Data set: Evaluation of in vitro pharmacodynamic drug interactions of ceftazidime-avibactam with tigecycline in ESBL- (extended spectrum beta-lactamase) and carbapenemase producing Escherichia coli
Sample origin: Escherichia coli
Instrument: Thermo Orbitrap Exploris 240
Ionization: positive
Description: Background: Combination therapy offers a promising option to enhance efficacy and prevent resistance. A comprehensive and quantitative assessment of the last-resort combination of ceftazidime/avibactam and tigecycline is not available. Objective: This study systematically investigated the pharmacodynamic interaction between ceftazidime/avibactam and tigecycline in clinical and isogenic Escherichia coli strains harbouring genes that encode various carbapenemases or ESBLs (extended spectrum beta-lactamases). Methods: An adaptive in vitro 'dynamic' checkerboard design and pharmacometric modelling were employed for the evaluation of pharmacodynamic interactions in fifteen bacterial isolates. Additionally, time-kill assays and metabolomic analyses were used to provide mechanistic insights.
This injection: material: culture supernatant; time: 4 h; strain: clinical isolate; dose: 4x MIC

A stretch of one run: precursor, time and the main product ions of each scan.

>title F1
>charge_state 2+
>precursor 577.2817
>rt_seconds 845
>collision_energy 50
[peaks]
peak 129.1021 92
peak 130.0861 80
peak 147.1129 57
peak 173.1290 76
peak 228.4169 72
peak 243.3223 22
peak 244.1288 23
peak 262.1388 100
peak 329.2302 19
peak 377.1668 70
peak 517.0007 23
peak 557.8632 18

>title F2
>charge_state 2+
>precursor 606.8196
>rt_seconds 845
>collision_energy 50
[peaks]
peak 147.1138 13
peak 171.0760 19
peak 217.4967 10
peak 228.4235 100
peak 388.2194 10
peak 797.4209 19
peak 825.4197 13
peak 1183.0088 14

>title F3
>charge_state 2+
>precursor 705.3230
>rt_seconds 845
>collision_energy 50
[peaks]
peak 216.4740 21
peak 228.4006 74
peak 228.4325 100
peak 244.1283 30
peak 345.8284 20
peak 656.3303 22
peak 767.2090 21

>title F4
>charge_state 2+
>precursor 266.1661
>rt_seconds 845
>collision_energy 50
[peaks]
peak 69.2194 8
peak 70.0651 34
peak 84.0807 71
peak 88.0396 12
peak 94.2120 9
peak 110.0713 44
peak 112.0871 16
peak 129.1030 12
peak 177.5959 10
peak 211.6768 9
peak 211.7021 9
peak 228.4174 100
peak 242.1992 13
peak 353.7998 9

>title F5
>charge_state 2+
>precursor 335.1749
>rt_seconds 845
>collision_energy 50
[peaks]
peak 81.2644 22
peak 84.0446 36
peak 86.0603 56
peak 86.6811 26
peak 91.0202 25
peak 98.3758 22
peak 115.0866 30
peak 169.3934 23
peak 189.0880 34
peak 201.6843 26
peak 228.4094 100
peak 228.4539 31
peak 368.3376 25
peak 375.6360 25
peak 543.9360 24
peak 647.2079 25

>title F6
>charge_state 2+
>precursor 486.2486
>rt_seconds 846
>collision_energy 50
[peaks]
peak 129.1025 55
peak 139.4891 14
peak 155.6485 13
peak 176.7970 14
peak 228.4182 100
peak 270.6462 13
peak 276.4415 17
peak 331.2085 23
peak 364.7008 17
peak 425.2814 18
peak 631.3513 16

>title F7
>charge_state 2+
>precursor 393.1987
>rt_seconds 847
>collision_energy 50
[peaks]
peak 84.0806 100
peak 86.0601 52
peak 114.0536 10
peak 125.0712 17
peak 129.1024 31
peak 130.0864 21
peak 131.0802 11
peak 147.1127 11
peak 153.0662 19
peak 195.0764 29
peak 228.4269 68
peak 296.4291 11
peak 370.1847 13
peak 519.9132 12
peak 568.2448 24
peak 611.2880 21

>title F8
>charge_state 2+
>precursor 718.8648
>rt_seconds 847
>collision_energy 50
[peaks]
peak 159.9352 6
peak 166.6566 8
peak 171.0762 11
peak 187.1078 9
peak 226.3053 8
peak 228.4034 100
peak 228.4362 61
peak 318.5538 7
peak 633.8130 9
peak 718.8710 51

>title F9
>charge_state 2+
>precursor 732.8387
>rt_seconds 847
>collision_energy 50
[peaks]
peak 193.8627 23
peak 228.3866 89
peak 228.4372 100
peak 228.4479 95
peak 252.0719 33
peak 494.9389 29
peak 1276.9702 29

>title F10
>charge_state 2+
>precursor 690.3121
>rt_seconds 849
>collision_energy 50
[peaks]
peak 171.0759 60
peak 187.1074 78
peak 203.5336 44
peak 228.4314 100
peak 301.1562 47
peak 377.4009 48
peak 840.9024 65

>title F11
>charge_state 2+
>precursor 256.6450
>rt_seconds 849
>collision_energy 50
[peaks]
peak 67.0542 8
peak 69.0700 7
peak 70.0653 12
peak 74.5353 4
peak 83.0601 8
peak 84.0806 88
peak 86.0965 16
peak 93.0451 5
peak 95.0603 6
peak 98.0602 10
peak 98.0962 23
peak 110.0712 100
peak 112.0752 7
peak 129.1016 10
peak 130.0863 14
peak 139.0868 7
peak 178.1345 6
peak 211.1449 6
peak 223.1466 10
peak 228.4179 31
peak 292.8430 5
peak 412.0341 5

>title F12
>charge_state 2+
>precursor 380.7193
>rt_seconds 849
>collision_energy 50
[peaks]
peak 84.0807 100
peak 86.0966 12
peak 91.1128 10
peak 104.1334 12
peak 158.5267 12
peak 228.4082 48
peak 237.0187 12
peak 612.7004 10
peak 622.6879 10
peak 632.3376 17

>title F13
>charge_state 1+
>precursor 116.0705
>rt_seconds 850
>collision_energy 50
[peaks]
peak 70.0651 100
peak 116.0706 22

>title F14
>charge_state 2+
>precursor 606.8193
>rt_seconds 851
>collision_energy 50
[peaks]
peak 129.1026 7
peak 143.0822 9
peak 154.2200 5
peak 171.0766 11
peak 228.4175 100
peak 229.0671 5
peak 379.7996 6
peak 797.4308 11
peak 825.4114 8

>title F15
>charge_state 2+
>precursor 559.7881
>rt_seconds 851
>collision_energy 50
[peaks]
peak 120.0808 28
peak 149.7610 15
peak 152.0821 14
peak 169.1097 26
peak 172.7968 16
peak 208.0670 15
peak 228.3979 29
peak 228.4289 100
peak 244.1288 15
peak 458.4597 21
peak 559.7880 25

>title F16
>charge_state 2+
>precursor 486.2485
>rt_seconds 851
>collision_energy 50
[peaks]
peak 104.1214 7
peak 129.1027 14
peak 228.4174 100
peak 446.2404 8
peak 865.2010 7

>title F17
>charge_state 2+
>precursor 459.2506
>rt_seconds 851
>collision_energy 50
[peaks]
peak 109.9537 20
peak 129.1027 65
peak 228.3686 20
peak 228.4176 100
peak 366.8148 17
peak 439.7697 18

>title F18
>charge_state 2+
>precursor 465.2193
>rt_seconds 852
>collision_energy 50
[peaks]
peak 101.0705 10
peak 103.5357 8
peak 129.1024 9
peak 143.0820 20
peak 171.0774 16
peak 179.0318 9
peak 228.4176 100
peak 325.6535 9
peak 599.5699 9
peak 735.9809 8

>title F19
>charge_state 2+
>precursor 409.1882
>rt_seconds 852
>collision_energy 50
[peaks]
peak 116.5501 21
peak 129.1022 38
peak 159.0762 28
peak 228.4101 100
peak 228.4711 23
peak 468.3454 22
peak 599.7098 23

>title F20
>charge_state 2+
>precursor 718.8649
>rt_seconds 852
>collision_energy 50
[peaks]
peak 171.0767 16
peak 187.1080 21
peak 228.3985 11
peak 228.4291 31
peak 244.1285 5
peak 251.1158 5
peak 357.1765 6
peak 458.7519 4
peak 625.2969 9
peak 683.3478 10
peak 718.8643 100
peak 771.5367 4
peak 893.4421 5
peak 1063.5298 5
peak 1392.6927 4

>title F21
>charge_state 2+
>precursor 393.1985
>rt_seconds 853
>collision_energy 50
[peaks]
peak 84.0646 27
peak 84.0808 73
peak 86.0600 54
peak 114.2426 25
peak 125.4661 26
peak 138.3124 28
peak 194.5973 22
peak 195.0752 35
peak 228.4019 100
peak 228.4339 87
peak 229.5801 26
peak 282.7566 27

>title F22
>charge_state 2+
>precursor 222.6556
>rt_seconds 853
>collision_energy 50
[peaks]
peak 53.3620 7
peak 60.0556 27
peak 70.0650 100
peak 78.6766 7
peak 82.0652 14
peak 86.0964 12
peak 89.0976 12
peak 150.0905 9
peak 178.0864 8
peak 196.0965 8
peak 206.0824 11
peak 228.4043 34
peak 228.4359 16
peak 238.2553 7
peak 267.3481 7
peak 295.0852 8
peak 445.4816 6

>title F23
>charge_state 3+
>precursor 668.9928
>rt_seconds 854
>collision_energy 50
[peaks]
peak 161.7916 15
peak 179.0732 16
peak 190.1518 15
peak 195.0775 18
peak 228.4050 100
peak 228.4358 42
peak 647.6565 40
peak 647.9926 78
peak 648.3318 19
peak 758.8871 17

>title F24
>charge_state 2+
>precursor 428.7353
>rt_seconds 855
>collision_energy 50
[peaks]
peak 101.0716 25
peak 105.6559 19
peak 129.1024 61
peak 145.5068 21
peak 158.0921 21
peak 228.4040 100
peak 228.4352 61
peak 331.2107 35
peak 374.4645 18
peak 446.2384 23
peak 513.1234 26
peak 631.3455 35
peak 680.6014 21
peak 822.9770 19

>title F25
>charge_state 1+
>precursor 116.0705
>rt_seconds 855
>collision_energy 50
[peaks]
peak 70.0650 100
peak 116.0705 22

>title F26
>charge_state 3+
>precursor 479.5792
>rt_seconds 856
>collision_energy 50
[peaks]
peak 149.3852 13
peak 228.4173 100
peak 416.8861 15
peak 485.1349 13
peak 611.8196 17
peak 1173.8953 13

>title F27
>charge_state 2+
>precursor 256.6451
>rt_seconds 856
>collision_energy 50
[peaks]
peak 70.0650 28
peak 72.0807 16
peak 81.7680 14
peak 84.0807 97
peak 98.0603 31
peak 98.0963 77
peak 110.0715 46
peak 162.9540 13
peak 194.3566 13
peak 223.1442 30
peak 228.4177 100
peak 264.5577 14
peak 328.9142 13

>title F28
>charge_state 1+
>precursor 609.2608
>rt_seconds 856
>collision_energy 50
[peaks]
peak 70.0651 47
peak 84.0808 100
peak 130.0860 30
peak 386.1245 25
peak 571.3175 27

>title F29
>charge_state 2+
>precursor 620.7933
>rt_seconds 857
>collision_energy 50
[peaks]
peak 197.8006 17
peak 228.3808 39
peak 228.4286 100
peak 228.4975 18
peak 236.2035 17
peak 792.1072 19

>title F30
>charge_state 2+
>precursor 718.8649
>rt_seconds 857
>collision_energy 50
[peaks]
peak 150.5797 5
peak 155.0811 5
peak 171.0768 14
peak 177.4621 4
peak 187.1077 26
peak 208.1061 5
peak 214.1344 4
peak 228.4223 11
peak 244.1289 4
peak 247.0069 4
peak 300.1205 4
peak 357.1763 12
peak 511.9371 5
peak 610.1232 4
peak 625.3029 17
peak 625.8070 9
peak 633.8135 5
peak 683.3431 7
peak 718.8656 100
peak 893.4137 7
peak 1035.5344 12
peak 1063.5222 8
peak 1249.5870 11

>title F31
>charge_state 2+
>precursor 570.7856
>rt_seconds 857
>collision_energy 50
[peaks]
peak 129.1019 76
peak 198.5332 15
peak 228.4020 100
peak 228.4350 82
peak 493.4221 12
peak 597.3337 17
peak 769.3866 16

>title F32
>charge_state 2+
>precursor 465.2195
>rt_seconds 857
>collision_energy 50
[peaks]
peak 132.2147 33
peak 141.3945 31
peak 143.0818 100
peak 149.6615 36
peak 156.5802 35
peak 171.0765 56
peak 228.4281 72
peak 534.4470 34

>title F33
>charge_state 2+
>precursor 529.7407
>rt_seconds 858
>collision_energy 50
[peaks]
peak 129.1024 100
peak 141.1030 43
peak 203.1039 65
peak 228.4243 88
peak 287.4861 43
peak 348.6144 47
peak 818.3815 50
peak 821.9943 42
peak 1030.6898 43

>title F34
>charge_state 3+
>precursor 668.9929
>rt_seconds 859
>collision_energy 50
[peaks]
peak 171.0766 22
peak 187.1084 42
peak 190.0390 11
peak 228.4024 25
peak 228.4320 24
peak 461.8194 12
peak 647.6595 100
peak 647.9966 74
peak 648.3325 50
peak 648.6663 13
peak 668.9932 18
peak 718.8686 15
peak 784.9231 14
peak 865.4131 13

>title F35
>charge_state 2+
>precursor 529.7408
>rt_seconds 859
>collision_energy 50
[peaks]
peak 189.0244 16
peak 197.1042 43
peak 204.6164 17
peak 214.1305 18
peak 228.4037 51
peak 228.4348 40
peak 238.9236 17
peak 318.1303 24
peak 531.2510 100
peak 601.2029 18

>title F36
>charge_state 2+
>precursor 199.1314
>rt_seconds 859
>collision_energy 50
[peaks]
peak 56.0494 10
peak 67.0542 8
peak 70.0286 57
peak 70.0651 12
peak 72.0807 11
peak 74.0964 12
peak 84.0443 44
peak 84.0806 100
peak 86.0963 18
peak 89.7892 7
peak 110.0709 48
peak 113.3434 6
peak 116.0341 73
peak 156.0764 45
peak 168.1857 7
peak 228.4027 10
peak 228.4280 15
peak 331.8991 7
peak 351.5720 6

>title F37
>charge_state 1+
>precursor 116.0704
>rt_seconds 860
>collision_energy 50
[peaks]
peak 70.0650 100
peak 116.0705 22

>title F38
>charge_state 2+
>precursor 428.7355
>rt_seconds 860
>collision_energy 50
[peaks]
peak 90.4255 15
peak 90.4947 15
peak 94.3504 18
peak 117.9013 15
peak 129.1026 44
peak 228.4179 100
peak 331.2119 17
peak 441.2683 18
peak 446.2394 20
peak 544.5982 20
peak 554.5889 17
peak 631.3466 24
peak 687.2037 18
peak 718.6003 17

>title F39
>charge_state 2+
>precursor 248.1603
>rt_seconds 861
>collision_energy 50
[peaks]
peak 56.0494 6
peak 62.4275 2
peak 70.0653 8
peak 71.9850 3
peak 72.4048 2
peak 74.0599 31
peak 76.1908 2
peak 84.0447 3
peak 84.0807 100
peak 94.8534 3
peak 101.1070 4
peak 110.0713 3
peak 118.2244 3
peak 129.1022 18
peak 130.0862 26
peak 147.1125 18
peak 187.1077 2
peak 202.6159 3
peak 228.4109 5
peak 248.1590 4
peak 445.9105 3

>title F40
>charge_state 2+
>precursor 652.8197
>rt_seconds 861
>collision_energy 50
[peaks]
peak 213.0912 5
peak 228.4174 100
peak 652.8225 18
peak 758.3895 7

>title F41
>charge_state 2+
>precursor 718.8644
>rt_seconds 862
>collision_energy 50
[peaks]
peak 171.0768 10
peak 183.2930 7
peak 187.1077 13
peak 194.4249 6
peak 210.2966 6
peak 225.7893 6
peak 228.4158 37
peak 288.8077 6
peak 310.4143 6
peak 357.1749 9
peak 358.1908 6
peak 378.5814 7
peak 625.3015 15
peak 633.8163 8
peak 718.8665 100
peak 932.4905 6
peak 1035.5436 7
peak 1249.5905 9

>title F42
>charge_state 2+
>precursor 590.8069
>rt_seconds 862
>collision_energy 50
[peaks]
peak 129.1025 29
peak 228.4254 100
peak 276.8053 19
peak 305.6698 19

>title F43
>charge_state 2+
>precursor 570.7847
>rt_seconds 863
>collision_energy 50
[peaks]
peak 127.0863 31
peak 129.1022 100
peak 144.7173 14
peak 217.8791 16
peak 228.4250 51
peak 244.1679 18
peak 427.9167 15
peak 769.3829 26
peak 815.9847 16
peak 926.8170 15

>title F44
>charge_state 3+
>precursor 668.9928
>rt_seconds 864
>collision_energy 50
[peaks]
peak 171.0770 18
peak 187.1077 25
peak 195.0781 13
peak 228.4231 45
peak 295.8563 11
peak 601.9725 16
peak 647.6600 98
peak 647.9927 100
peak 648.3267 16
peak 718.8510 16
peak 783.2747 11
peak 784.3843 16
peak 1070.5167 11

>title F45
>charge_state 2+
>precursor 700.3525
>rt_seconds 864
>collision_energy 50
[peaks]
peak 147.1130 40
peak 171.0766 81
peak 228.3885 96
peak 228.4369 100
peak 228.4505 87
peak 323.6913 30
peak 983.4895 66
peak 984.4989 36

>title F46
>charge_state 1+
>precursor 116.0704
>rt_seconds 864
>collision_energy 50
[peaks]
peak 70.0650 100
peak 116.0705 21

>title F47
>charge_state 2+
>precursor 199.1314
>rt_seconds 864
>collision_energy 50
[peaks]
peak 56.0496 7
peak 60.4159 1
peak 67.0542 4
peak 69.0701 2
peak 70.0287 25
peak 84.0444 15
peak 84.0807 100
peak 85.0842 2
peak 86.0964 12
peak 95.0605 4
peak 110.0712 49
peak 116.0340 31
peak 156.0767 44
peak 228.3999 5
peak 228.4321 7
peak 248.2318 2
peak 251.1500 3
peak 269.1607 2
peak 349.7688 1

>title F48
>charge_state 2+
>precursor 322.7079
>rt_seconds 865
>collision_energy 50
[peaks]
peak 70.0653 17
peak 82.7132 6
peak 84.0807 100
peak 86.0965 28
peak 110.3691 6
peak 129.1020 8
peak 130.5772 6
peak 158.0922 9
peak 162.8531 7
peak 175.1196 10
peak 175.6113 6
peak 228.3835 8
peak 228.4298 15
peak 337.2755 7
peak 516.3094 8

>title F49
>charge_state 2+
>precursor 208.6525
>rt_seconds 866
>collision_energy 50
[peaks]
peak 60.0556 9
peak 67.0543 6
peak 70.0650 100
peak 84.0443 9
peak 84.0806 83
peak 85.4853 5
peak 86.0966 16
peak 105.9931 5
peak 112.0869 13
peak 124.9453 6
peak 129.1031 5
peak 130.0862 10
peak 137.7886 5
peak 157.1081 9
peak 181.0977 8
peak 183.1487 7
peak 228.4023 11
peak 228.4314 12
peak 242.1991 6

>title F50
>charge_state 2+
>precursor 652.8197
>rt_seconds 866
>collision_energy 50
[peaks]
peak 152.0809 18
peak 171.0753 18
peak 228.4222 100
peak 289.0198 17
peak 588.7849 24
peak 652.8179 79
peak 846.3815 23

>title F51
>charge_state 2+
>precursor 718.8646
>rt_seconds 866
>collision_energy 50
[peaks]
peak 171.0775 11
peak 228.4176 100
peak 449.0362 10
peak 656.0899 11
peak 718.8689 40
